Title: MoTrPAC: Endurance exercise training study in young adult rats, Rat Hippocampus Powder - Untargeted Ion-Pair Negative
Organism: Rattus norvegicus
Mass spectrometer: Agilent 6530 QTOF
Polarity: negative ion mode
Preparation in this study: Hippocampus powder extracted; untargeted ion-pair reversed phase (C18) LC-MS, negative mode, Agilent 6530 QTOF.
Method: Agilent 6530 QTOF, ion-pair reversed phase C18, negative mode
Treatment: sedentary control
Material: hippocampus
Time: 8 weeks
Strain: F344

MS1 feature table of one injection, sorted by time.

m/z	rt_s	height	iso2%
782.063	482	1.6e3	-
847.971	482	1.4e3	-
1039.965	482	1.3e3	-
434.041	482	1.2e3	-
1193.025	482	1.2e3	-
906.575	482	1.2e3	-
1195.994	482	1.2e3	-
1085.070	482	1.2e3	-
1129.004	482	1.1e3	-
446.997	483	4.4e3	-
816.999	483	4.2e3	-
754.009	483	2.7e3	-
797.074	483	2.1e3	-
810.982	483	2.0e3	-
763.005	483	1.7e3	-
1095.562	483	1.5e3	-
825.992	483	1.4e3	-
1081.586	483	9.7e2	-
481.974	483	9.3e2	-
829.995	484	9.6e2	-
532.048	485	1.2e3	-
1139.101	486	1.9e3	-
826.052	486	1.6e3	-
1134.129	486	1.5e3	-
1124.089	486	1.4e3	-
466.036	486	1.3e3	-
384.032	486	1.1e3	-
1154.112	486	1.1e3	-
1084.129	486	1.0e3	-
867.047	487	1.7e3	-
811.043	487	1.4e3	-
852.038	487	1.2e3	-
802.046	487	1.0e3	-
542.024	487	9.6e2	-
699.075	488	1.5e3	-
1040.039	488	1.3e3	-
984.996	488	1.3e3	-
1051.946	488	9.7e2	-
532.006	488	9.4e2	-
463.010	489	1.4e3	-
721.059	490	1.2e3	-
422.997	491	9.4e2	-
611.144	495	1.1e3	-
554.205	495	1.1e3	-
983.995	496	3.2e3	-
465.986	498	1.0e3	-
161.914	499	1.1e3	-
504.999	499	1.1e3	-
134.047	499	1.0e3	-
217.003	500	1.0e3	-
434.073	501	2.5e3	-
130.944	502	1.8e3	-
658.259	503	1.2e3	-
519.051	503	9.6e2	-
463.013	505	1.3e3	-
781.137	508	1.7e3	-
1056.186	509	3.9e3	-
606.087	509	3.5e3	-
1092.128	509	2.3e3	-
670.092	509	1.7e3	-
1077.184	509	1.3e3	-
1074.658	509	1.3e3	-
1161.141	509	1.3e3	-
822.061	509	1.2e3	-
795.065	509	9.4e2	-
1070.151	510	3.8e3	-
63.454	510	3.3e3	-
896.615	510	3.0e3	-
899.623	510	2.9e3	-
63.293	510	2.2e3	-
1063.668	510	2.1e3	-
793.045	510	2.1e3	-
63.133	510	2.0e3	-
63.375	510	1.8e3	-
718.108	510	1.7e3	-
63.534	510	1.6e3	-
809.061	510	1.4e3	-
81.991	510	1.4e3	-
64.260	510	1.3e3	-
1013.164	510	1.3e3	-
66.538	510	1.2e3	-
63.348	510	1.2e3	-
1099.101	510	1.1e3	-
451.045	510	9.6e2	-
628.091	510	9.2e2	-
1059.157	511	3.3e3	-
62.333	511	2.4e3	-
61.777	511	2.3e3	-
62.281	511	2.3e3	-
666.104	511	1.8e3	-
61.856	511	1.8e3	-
125.870	511	1.6e3	-
103.677	511	1.3e3	-
558.065	511	1.2e3	-
83.125	511	1.2e3	-
1054.199	511	1.2e3	-
108.631	511	1.1e3	-
64.746	511	1.0e3	-
62.014	511	9.8e2	-
59.880	512	4.1e3	-
587.149	512	3.8e3	-
59.909	512	3.8e3	-
61.697	512	3.6e3	-
124.244	512	3.5e3	-
61.063	512	3.2e3	-
60.116	512	3.2e3	-
60.037	512	3.0e3	-
61.616	512	2.9e3	-
61.168	512	2.8e3	-
60.066	512	2.6e3	-
59.854	512	2.5e3	-
91.794	512	2.3e3	-
89.744	512	2.1e3	-
61.221	512	2.1e3	-
80.625	512	2.1e3	-
100.743	512	2.0e3	-
125.730	512	1.9e3	-
80.684	512	1.9e3	-
79.148	512	1.9e3	-
61.537	512	1.8e3	-
80.446	512	1.8e3	-
74.231	512	1.8e3	-
81.811	512	1.7e3	-
75.221	512	1.5e3	-
81.871	512	1.5e3	-
125.798	512	1.4e3	-
75.310	512	1.4e3	-
103.610	512	1.4e3	-
60.863	512	1.3e3	-
90.766	512	1.3e3	-
75.180	512	1.2e3	-
90.811	512	1.2e3	-
75.136	512	1.2e3	-
61.737	512	1.2e3	-
83.250	512	1.2e3	-
107.527	512	1.1e3	-
102.040	512	1.1e3	-
61.380	512	1.0e3	-
505.048	512	1.0e3	-
125.514	512	9.9e2	-
102.370	512	9.7e2	-
107.480	512	9.6e2	-
51.376	512	9.4e2	-
60.010	513	3.6e3	-
59.802	513	2.9e3	-
79.269	513	2.9e3	-
80.564	513	2.4e3	-
79.209	513	2.4e3	-
79.384	513	2.1e3	-
707.137	513	2.0e3	-
89.650	513	2.0e3	-
60.826	513	1.8e3	-
89.838	513	1.8e3	-
100.809	513	1.7e3	-
62.174	513	1.7e3	-
96.970	513	1.5e3	-
76.128	513	1.4e3	-
51.300	513	1.3e3	-
128.928	513	1.3e3	-
443.986	513	1.3e3	-
798.106	513	1.3e3	-
126.578	513	1.2e3	-
103.544	513	1.1e3	-
126.792	513	1.1e3	-
51.228	513	1.1e3	-
76.087	513	1.1e3	-
125.410	513	1.1e3	-
109.732	513	1.1e3	-
61.115	514	3.3e3	-
888.633	514	3.3e3	-
1059.659	514	2.6e3	-
792.091	514	2.3e3	-
62.226	514	2.2e3	-
80.506	514	2.1e3	-
63.401	514	1.7e3	-
91.887	514	1.5e3	-
91.701	514	1.5e3	-
576.076	514	1.3e3	-
749.040	514	1.3e3	-
60.904	514	1.2e3	-
93.863	514	1.1e3	-
106.580	514	9.6e2	-
472.084	514	9.2e2	-
1081.139	515	4.2e3	-
1096.102	515	4.0e3	57
885.626	515	2.3e3	-
78.961	515	2.0e3	-
63.616	515	1.6e3	-
127.430	515	1.4e3	-
53.002	515	1.3e3	-
52.927	515	1.3e3	-
65.314	515	1.2e3	-
66.868	515	1.1e3	-
447.982	515	1.1e3	-
56.245	515	1.0e3	-
52.779	515	1.0e3	-
80.388	515	9.4e2	-
771.018	515	9.4e2	-
504.045	516	3.2e3	-
1160.140	516	3.1e3	-
